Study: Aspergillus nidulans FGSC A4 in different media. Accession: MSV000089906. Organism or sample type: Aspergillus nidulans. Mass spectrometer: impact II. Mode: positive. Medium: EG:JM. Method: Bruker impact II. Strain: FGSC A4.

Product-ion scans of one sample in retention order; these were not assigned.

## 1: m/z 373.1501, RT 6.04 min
BIG PEAKS (>30%): m/z 155.1013,165.1215,172.1281,183.1342,198.0610,200.1605,208.8978,214.0564,215.0607,226.9086,236.9046,272.1845,295.1930,355.1385
MID-SIZE PEAKS (10-30%): m/z 147.1106,170.0918,201.1642,222.1427,232.0688,242.0524,267.9355,327.1461

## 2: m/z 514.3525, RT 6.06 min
BIG PEAKS (>30%): m/z 215.9735,325.2470,327.2270,340.2587,387.1623
MID-SIZE PEAKS (10-30%): m/z 200.1594,213.1206,217.9744,222.1411,225.0404,261.0179,313.2128,326.2531,327.1932,329.2130,341.2415,388.1667,415.2354,455.0842,457.2404,496.2731,497.2987

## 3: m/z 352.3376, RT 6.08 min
BIG PEAKS (>30%): m/z 115.0698,116.0474,129.0473,136.0704,145.0974,152.1015,157.1342,161.1287,162.0875,169.0242,170.1117,194.1116,200.1602,210.0737,219.0668,222.1412,225.0438,227.1965,240.1201,253.2333,256.0796,259.0938

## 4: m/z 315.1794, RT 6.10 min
BIG PEAKS (>30%): m/z 279.2290,296.2192
MID-SIZE PEAKS (10-30%): m/z 172.1296,179.0653,200.1600,253.0742,256.2602,277.2133,278.2110,279.1918,281.2439,284.0895,297.1769,297.2228,313.2458
SMALL PEAKS (<10%): m/z 239.1447,261.2157,269.1835,280.2311,311.2563,312.2239,312.3266

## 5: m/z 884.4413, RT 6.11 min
BIG PEAKS (>30%): m/z 267.1304,299.1589,317.1702,570.2899
MID-SIZE PEAKS (10-30%): m/z 173.0851,205.1137,222.1420,223.1419,229.1142,285.1457,300.1632,305.1001,352.2488,357.1746,440.8109,457.2315,490.2626,498.1574,583.2985,601.3056,693.9878,766.2755

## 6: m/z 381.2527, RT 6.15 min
BIG PEAKS (>30%): m/z 190.0813,190.1540
MID-SIZE PEAKS (10-30%): m/z 191.0853,308.1990
SMALL PEAKS (<10%): m/z 128.1010,176.1015,183.1342,191.1600,195.1344,208.0373,212.1598,215.1223,232.1252,241.1883,269.1841,276.1795,279.1580,280.1631,295.1902,309.2010,313.2026,336.1931

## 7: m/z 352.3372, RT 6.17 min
BIG PEAKS (>30%): m/z 109.0956,194.1097,196.1079,227.1969,251.1140,277.0952
MID-SIZE PEAKS (10-30%): m/z 133.0580,140.9806,149.1279,155.1019,155.9811,173.9820,187.0915,189.0852,211.1416,222.1266,225.0400,239.1288,262.0269,295.1041,302.0587,350.2263

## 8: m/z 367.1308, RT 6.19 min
BIG PEAKS (>30%): m/z 160.0371,202.0281,217.0602,220.0389
MID-SIZE PEAKS (10-30%): m/z 114.0311,172.0375,182.1493,189.0643,200.0336,203.0307,203.0774,218.0623,234.0545
SMALL PEAKS (<10%): m/z 161.0415,171.0544,176.0658,185.0663,200.1616,218.0241,221.0422,271.0874,317.0913

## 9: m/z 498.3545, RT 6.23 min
BIG PEAKS (>30%): m/z 154.1175,171.1440,307.2368,309.2156
MID-SIZE PEAKS (10-30%): m/z 140.1011,157.1285,172.1278,172.1485,221.0909,249.0867,308.2400,311.2304,325.2470,327.2268
SMALL PEAKS (<10%): m/z 155.1194,205.0972,289.2245,291.0679,291.2039,292.1883,323.2300,328.2292

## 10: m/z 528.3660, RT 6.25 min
BIG PEAKS (>30%): m/z 154.1175,171.1442,323.2311
MID-SIZE PEAKS (10-30%): m/z 305.2201,306.2063,341.2431
SMALL PEAKS (<10%): m/z 155.1211,157.1272,170.1123,171.0959,172.1275,172.1473,225.0405,233.9853,293.2211,311.1613,324.2151,324.2327,337.2454,343.1602,405.1735,521.0893

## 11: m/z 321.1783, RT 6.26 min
BIG PEAKS (>30%): m/z 120.0758,128.1012
MID-SIZE PEAKS (10-30%): m/z 121.0783,123.1129,129.0649,145.0110,147.0746,154.1181,156.0963,166.0814,166.8966,171.1338,187.0411,189.0188,196.9718,199.1082,201.0429,210.0727,275.1570,276.1665,302.2435,319.2725

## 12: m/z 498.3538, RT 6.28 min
BIG PEAKS (>30%): m/z 140.1012,154.1171,157.1284,171.1450,225.0405,307.2321,309.2148,325.2470
MID-SIZE PEAKS (10-30%): m/z 139.1045,198.0288,218.0032,229.1517,261.0190,265.0714,289.0795,291.1997,300.1195,301.1086,308.1277,343.1613,355.0652,415.2165

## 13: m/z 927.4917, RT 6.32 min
BIG PEAKS (>30%): m/z 173.0869,341.2054,906.3333,907.3378
MID-SIZE PEAKS (10-30%): m/z 247.1620,267.1317,285.1413,342.2080,359.2160,531.3015,625.3467,908.3383
SMALL PEAKS (<10%): m/z 131.0763,194.1108,234.1447,248.1668,337.1862,360.2189,457.2297,569.2857,622.1987,889.3327

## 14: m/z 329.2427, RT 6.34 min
BIG PEAKS (>30%): m/z 154.1178,170.1132,172.1286,174.9881,265.0740,275.1971,277.2149,285.2773,291.1944,292.2242,293.2074,294.2401,312.2146,326.2933,327.1797
MID-SIZE PEAKS (10-30%): m/z 155.1015,183.0971,273.1798,286.2791,290.2106,295.2211,325.2915

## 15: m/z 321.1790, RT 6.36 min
BIG PEAKS (>30%): m/z 120.0755
MID-SIZE PEAKS (10-30%): m/z 121.0784,162.0860
SMALL PEAKS (<10%): m/z 132.0963,163.0891,172.8561,190.0815,190.8691,196.9713,255.1451,279.0895

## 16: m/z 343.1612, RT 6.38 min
BIG PEAKS (>30%): m/z 151.0703,154.1163,155.1018,176.9260,194.9357,195.9371,204.9313,234.1439,250.1074
MID-SIZE PEAKS (10-30%): m/z 132.0753,132.9333,145.0944,150.0853,171.1429,184.0721,185.0655,188.1370,210.0774,212.9481,217.9522,240.2295,251.1112

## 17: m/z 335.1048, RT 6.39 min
BIG PEAKS (>30%): m/z 151.0900,166.8962,172.1281,176.0648,207.9222,225.9353,255.2301,272.8774,278.2454,279.2285,299.0759,313.2016,331.1628,332.1638
MID-SIZE PEAKS (10-30%): m/z 160.0395,186.0868,194.1112,209.9218,280.2319,292.0526,296.2538,332.2215

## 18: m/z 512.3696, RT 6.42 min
BIG PEAKS (>30%): m/z 154.1172,171.1442
MID-SIZE PEAKS (10-30%): m/z 323.2306,325.2476,341.2414,387.1641
SMALL PEAKS (<10%): m/z 155.1206,172.1271,172.1469,185.1611,192.9569,202.9533,215.9732,259.0623,305.2211,306.2047,308.2213,324.2336,326.2531,388.1671,405.1750,457.2430

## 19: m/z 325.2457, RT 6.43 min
BIG PEAKS (>30%): m/z 119.0819,124.1060,134.0531,134.9892,135.0732,140.1011,146.0545,149.0904,152.1017,154.1171,155.1015,157.0956,172.0726,172.1275,178.9612,185.1139,198.9515,212.1615,212.9656,215.1488,279.0912,291.1932

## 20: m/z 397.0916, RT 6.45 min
BIG PEAKS (>30%): m/z 141.9532,310.1556,311.1628,313.1656,315.1614,393.2978,395.2173
MID-SIZE PEAKS (10-30%): m/z 170.1135,194.1112,212.1624,222.1428,223.1459,224.1203,234.1446,237.1562,268.1082,329.1736,331.1754,354.1880,372.2419,383.3328,394.2305

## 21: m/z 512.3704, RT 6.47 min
BIG PEAKS (>30%): m/z 154.1173,171.1443
MID-SIZE PEAKS (10-30%): m/z 323.2310,325.2465,341.2414,387.1638
SMALL PEAKS (<10%): m/z 155.1205,172.1286,172.1471,192.9569,202.9526,215.9737,305.2201,306.2043,307.2350,308.2203,324.2326,326.2496,342.2449,388.1675,405.1749,457.2448

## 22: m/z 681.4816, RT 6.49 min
BIG PEAKS (>30%): m/z 171.1435,307.2360,341.2415
MID-SIZE PEAKS (10-30%): m/z 154.1172,172.1479,289.2266,299.2536,306.2066,306.2527,323.2316,324.2152,324.2636,385.1856,494.3580
SMALL PEAKS (<10%): m/z 225.0427,308.2390,321.2528,325.2654,341.0163,342.2471,477.3282,551.3298

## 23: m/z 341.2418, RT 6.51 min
BIG PEAKS (>30%): m/z 176.9248,194.9368,204.9321
MID-SIZE PEAKS (10-30%): m/z 148.9297,154.1162,155.1021,166.9407,212.9480,217.9526
SMALL PEAKS (<10%): m/z 132.9331,145.0953,158.9255,161.1265,170.1131,173.0900,173.1286,177.9454,192.0631,193.1176,205.9302,240.2268,298.1193

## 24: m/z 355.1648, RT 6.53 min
BIG PEAKS (>30%): m/z 120.0754
MID-SIZE PEAKS (10-30%): m/z 121.0788,135.0760,154.1172,162.0859,166.0813,171.1449,352.2455
SMALL PEAKS (<10%): m/z 153.0860,170.1128,182.1478,185.1667,190.0823,207.9229,211.1458,218.0384,241.1287,249.2529,270.0960,278.2450,280.1347,295.1903

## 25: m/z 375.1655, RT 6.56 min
BIG PEAKS (>30%): m/z 135.0746,154.0679,214.0580,215.1114,247.0052,254.8666,271.0092,274.0780,281.0252,295.1912,296.1926,313.2006
MID-SIZE PEAKS (10-30%): m/z 139.0707,143.1190,151.1072,202.9861,213.0907,238.2135,281.1866,314.2110,321.1662,332.2200

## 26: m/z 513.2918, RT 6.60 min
BIG PEAKS (>30%): m/z 387.1646
MID-SIZE PEAKS (10-30%): m/z 154.1167,171.1440,202.9529,215.9722,388.1663,405.1749,457.2440,458.2477,475.2538
SMALL PEAKS (<10%): m/z 155.1199,172.1289,172.1475,192.9573,206.0005,225.0405,323.2292,327.1658,386.1604,406.1777,423.1862,493.2675

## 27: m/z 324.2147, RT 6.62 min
BIG PEAKS (>30%): m/z 109.0934,120.0771,133.0953,135.1104,145.0946,152.1030,154.1174,160.1083,168.0046,172.8570,193.1187,194.9372,198.9489,201.0874,207.9684,210.0756,217.1177,279.0911,284.2939,285.2934,293.2077,308.1425

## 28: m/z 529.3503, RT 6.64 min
BIG PEAKS (>30%): m/z 154.1176,171.1441,172.1286,185.1604,199.1748,227.1358,324.1507,342.2296,387.1650
MID-SIZE PEAKS (10-30%): m/z 155.1017,168.1343,173.1305,181.1264,194.1124,226.1492,234.9808,263.0286,276.0643,310.1574,324.2134,338.1855,521.0892

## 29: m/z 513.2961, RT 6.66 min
BIG PEAKS (>30%): m/z 154.1170,171.1436,202.9522,215.9725,387.1638,388.1661,405.1738,457.2407
MID-SIZE PEAKS (10-30%): m/z 172.1285,174.9461,192.9566,225.0408,323.2317,325.2473,341.2387,347.2270,389.1665,424.1894,493.2592
SMALL PEAKS (<10%): m/z 170.1131,203.9515,254.0148

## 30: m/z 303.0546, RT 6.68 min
BIG PEAKS (>30%): m/z 194.9369,204.9320,217.9531
MID-SIZE PEAKS (10-30%): m/z 113.0542,176.9264,190.8675,212.9471,218.9733,227.1961,247.0058,265.2509,271.1687,283.1742,283.2624,289.1786,301.1960
SMALL PEAKS (<10%): m/z 158.1127,177.9439,194.1102,258.2465,265.2147,269.1359

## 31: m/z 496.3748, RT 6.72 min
BIG PEAKS (>30%): m/z 154.1172,171.1444,325.2467
MID-SIZE PEAKS (10-30%): m/z 308.2189
SMALL PEAKS (<10%): m/z 121.0950,142.1154,155.1011,155.1212,168.1321,172.1312,172.1470,182.1485,236.1590,240.0780,264.0697,280.0986,286.0699,304.2010,307.2362,309.2212,326.2505,418.1631

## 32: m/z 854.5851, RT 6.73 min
BIG PEAKS (>30%): m/z 267.1308,283.9017,285.1419,307.2361,323.2311,327.2247,340.2580,341.2434,342.2437,457.2291,480.3464,569.2827
MID-SIZE PEAKS (10-30%): m/z 157.1279,171.1444,173.0884,286.1451,293.2228,309.2187,325.2468,481.3475,494.3608,495.3628

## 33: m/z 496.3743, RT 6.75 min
BIG PEAKS (>30%): m/z 154.1175,171.1443
MID-SIZE PEAKS (10-30%): m/z 325.2463
SMALL PEAKS (<10%): m/z 155.1011,155.1208,172.1468,182.1490,236.1585,277.2135,292.0539,292.2246,307.2349,308.2202,310.1609,326.2493

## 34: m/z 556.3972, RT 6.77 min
BIG PEAKS (>30%): m/z 154.1181,171.1446,323.2319,387.1628
MID-SIZE PEAKS (10-30%): m/z 155.1209,172.1458,196.1652,223.0590,277.2155,293.0477,311.1681,325.2455,334.2381,341.2408,351.2624,369.2730,388.1645,405.1786
SMALL PEAKS (<10%): m/z 147.0738,170.1135,336.2480,457.2441

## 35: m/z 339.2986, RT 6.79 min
BIG PEAKS (>30%): m/z 155.1017,176.9276,194.9360,204.9309,240.2272,297.2879
MID-SIZE PEAKS (10-30%): m/z 121.0945,131.0795,147.1102,151.0719,154.1165,156.0957,163.9855,170.1128,172.8567,186.9489,192.0958,214.9455,217.9532,280.2611,291.1895,313.2007

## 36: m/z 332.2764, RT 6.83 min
BIG PEAKS (>30%): m/z 121.0948,143.9525,165.0863,166.8959,170.1112,183.1349,184.9088,192.9745,270.2416
MID-SIZE PEAKS (10-30%): m/z 135.0752,148.0580,151.0996,154.1220,164.8661,168.9048,176.1033,209.0893,214.9417,227.1954,242.0458,260.8331,295.1904

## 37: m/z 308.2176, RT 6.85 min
BIG PEAKS (>30%): m/z 135.0756,140.0641,146.0661,151.1082,152.1012,154.1164,159.0160,166.8959,179.1020,184.8574,186.8778,206.0765,208.0595,210.8850,223.0813,227.8798,291.1924,292.1969,293.2079,305.1225
MID-SIZE PEAKS (10-30%): m/z 131.9225,286.9175

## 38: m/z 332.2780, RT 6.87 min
BIG PEAKS (>30%): m/z 130.0794,140.1014,141.0857,147.1114,148.9262,152.0670,155.1013,155.1207,163.1072,164.8681,165.1222,166.8965,167.1376,169.1178,170.1116,184.9064,186.1417,197.1494,210.1809,233.1854,261.2206,313.2037

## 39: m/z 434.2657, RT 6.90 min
BIG PEAKS (>30%): m/z 137.1017,141.9527,142.0008,155.9816,162.0869,169.9983,182.0716,183.0298,184.0140,188.0085,194.1118,198.0283,212.0455,226.0500,226.0632,227.0568,227.1236,239.0572,240.0772,262.0266,310.1570
MID-SIZE PEAKS (10-30%): m/z 159.9766

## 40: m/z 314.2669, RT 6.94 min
BIG PEAKS (>30%): m/z 141.1199,142.1173,145.0957,149.0905,151.1066,154.1167,155.1001,156.1333,163.1024,169.0140,172.1272,183.9945,218.0243,219.1710,228.0924,245.2230,256.2589,263.0780,270.2747,276.8932,279.2287,284.0821

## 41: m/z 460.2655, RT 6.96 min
BIG PEAKS (>30%): m/z 163.1436,169.9971,197.0464,198.1812,199.0675,199.1832,207.0295,226.0609,239.0569,262.0264,270.0750,296.9957,299.1454,343.1169
MID-SIZE PEAKS (10-30%): m/z 154.1174,184.0147,185.0522,192.0979,194.1087,242.0453,278.1097,287.0816

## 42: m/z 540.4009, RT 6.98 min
BIG PEAKS (>30%): m/z 154.1171,171.1445,182.1494,199.1760,351.2628
MID-SIZE PEAKS (10-30%): m/z 199.1373,200.1594,200.1792,308.2193,325.2459,333.2519,336.2534,352.2473,352.2617,353.2798,369.2726
SMALL PEAKS (<10%): m/z 183.1519,194.1095,225.0390,261.2168,309.1507,327.1612

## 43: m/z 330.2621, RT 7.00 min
BIG PEAKS (>30%): m/z 172.1290,186.1442,277.2131,279.2295,294.2399,296.2561
MID-SIZE PEAKS (10-30%): m/z 153.0858,155.1009,169.1170,170.1132,174.9876,243.2068,259.2025,261.2188,275.1993,278.2188,278.2455,280.2329,285.2757,293.2104,295.2238,330.2622

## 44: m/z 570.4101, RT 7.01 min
BIG PEAKS (>30%): m/z 154.1184,171.1447,210.1821,323.2310
MID-SIZE PEAKS (10-30%): m/z 153.1330,194.1119,199.1753,225.0393,227.2073,239.1613,292.2233,308.2204,311.1645,341.2428,345.1790,347.2689,348.2696,351.2603,355.2549,365.2792,366.2620,383.2882

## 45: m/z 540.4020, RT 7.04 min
BIG PEAKS (>30%): m/z 154.1176,171.1443,182.1489,199.1761
MID-SIZE PEAKS (10-30%): m/z 172.1476,194.1113,277.2128,309.1485,325.2456,336.2508,351.2641,353.2787,369.2746
SMALL PEAKS (<10%): m/z 172.1279,198.1444,308.2208,326.2513,333.2508,341.2411,352.2655,370.2718,537.3510

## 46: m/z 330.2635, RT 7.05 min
BIG PEAKS (>30%): m/z 261.2184,277.2141,279.2295,294.2417,296.2556
MID-SIZE PEAKS (10-30%): m/z 155.1016,169.1171,172.1283,186.1442,243.2075,251.2341,259.2028,275.1991,278.2168,278.2452,280.2332,293.2083
SMALL PEAKS (<10%): m/z 153.1219,170.1120,285.2763,295.2269,309.1332

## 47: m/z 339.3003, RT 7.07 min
BIG PEAKS (>30%): m/z 154.1173,194.9363,226.1548,240.2282,280.2587,295.1896,306.2760,310.1780
MID-SIZE PEAKS (10-30%): m/z 117.0641,133.0953,149.0192,174.9308,177.9654,178.0827,179.1380,183.1328,201.0521,227.1593,235.0609,293.2081,297.2890,337.1979

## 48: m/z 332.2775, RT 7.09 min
BIG PEAKS (>30%): m/z 121.0969,123.1114,125.0918,133.0954,135.0753,135.1106,137.0911,139.1061,141.1219,149.1266,155.1016,169.1174,173.1269,177.1590,179.1389,183.1335,193.9614,233.2231,243.2076,251.2336,261.2193,279.2292

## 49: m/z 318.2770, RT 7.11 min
BIG PEAKS (>30%): m/z 219.1704
MID-SIZE PEAKS (10-30%): m/z 203.1387,220.1737

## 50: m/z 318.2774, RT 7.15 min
BIG PEAKS (>30%): m/z 219.1705
MID-SIZE PEAKS (10-30%): m/z 203.1388,220.1738
SMALL PEAKS (<10%): m/z 204.1429,264.0994,292.0948

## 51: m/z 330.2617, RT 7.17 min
BIG PEAKS (>30%): m/z 119.0808,121.0976,133.0962,135.1119,137.0899,139.1045,142.1170,145.0956,149.1261,153.0849,154.1169,155.1017,163.1051,179.1381,183.1320,191.0796,217.1904,219.2079,227.1969,275.1971,277.2164,293.2089

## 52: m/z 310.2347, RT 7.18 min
BIG PEAKS (>30%): m/z 123.0739,133.0951,135.0755,135.1092,139.0691,142.1172,145.0973,147.0737,147.1116,151.1056,154.1194,157.0956,162.8259,164.8700,181.9848,184.9792,186.8733,191.0818,195.0303,247.2038,277.2125,307.2379

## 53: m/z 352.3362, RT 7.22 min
BIG PEAKS (>30%): m/z 293.2090,309.2956,311.3101,312.3128,329.3224,350.2289
MID-SIZE PEAKS (10-30%): m/z 127.0882,157.1348,171.1520,185.1669,194.1104,199.1828,227.1976,227.2153,241.2317,245.2244,259.2408,275.1991,279.0887,330.3250,337.2188,339.2340

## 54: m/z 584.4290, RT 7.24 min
BIG PEAKS (>30%): m/z 171.1442,199.1756,210.1811,211.1868,227.2076,244.2599,287.0523,288.2500,361.2867,379.2942
MID-SIZE PEAKS (10-30%): m/z 154.1164,172.1297,194.1093,207.0963,222.1219,228.2121,248.0118,281.1070,310.1582,337.2482,380.2783,397.3061

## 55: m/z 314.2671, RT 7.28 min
BIG PEAKS (>30%): m/z 219.1704
MID-SIZE PEAKS (10-30%): m/z 154.1176,203.1370,220.1740,256.2613
SMALL PEAKS (<10%): m/z 119.0808,123.1111,131.0794,142.1168,147.1105,148.9262,149.1278,152.1019,155.1032,165.1223,167.1129,171.0043,171.1131,175.1449,183.1350,195.0306,233.1866

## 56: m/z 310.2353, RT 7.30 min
BIG PEAKS (>30%): m/z 247.2018,275.1983,277.2133,279.2291,291.1929,293.2086,295.2236,308.2188,310.2330
MID-SIZE PEAKS (10-30%): m/z 151.1070,163.1067,170.1125,259.2029,261.2182,272.8763,273.1824,276.2022,276.2297,292.2257,294.2112,294.2400,296.2558

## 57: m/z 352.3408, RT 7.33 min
BIG PEAKS (>30%): m/z 311.3108,329.3219,352.3385
MID-SIZE PEAKS (10-30%): m/z 312.3140,330.3250,350.2294
SMALL PEAKS (<10%): m/z 127.0881,172.1272,194.1102,199.1823,213.1997,227.1994,227.2146,231.2111,241.2310,245.2259,269.2619,292.2249,309.2960,313.3112,331.3246,339.2344

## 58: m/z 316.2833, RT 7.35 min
BIG PEAKS (>30%): m/z 219.1710,220.1731
MID-SIZE PEAKS (10-30%): m/z 121.0958,139.1055,153.0861,154.9982,170.1124,172.1282
SMALL PEAKS (<10%): m/z 140.9812,147.1123,147.9771,149.0543,149.0910,154.1167,163.1423,183.1691,184.8572,189.9574,203.1368,207.0273,221.1838,285.1440

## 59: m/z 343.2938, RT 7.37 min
BIG PEAKS (>30%): m/z 240.2287
MID-SIZE PEAKS (10-30%): m/z 241.2321,308.2929
SMALL PEAKS (<10%): m/z 183.1699,309.2957

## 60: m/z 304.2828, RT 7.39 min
BIG PEAKS (>30%): m/z 123.0748,130.9190,131.0798,131.9240,132.9339,171.0776,171.1116,174.0849,176.9327,186.0516,190.8685,194.9361,200.8616,202.8686,204.9319,210.0755,213.0514,227.1975,228.0860,244.2600,268.2596,273.1851
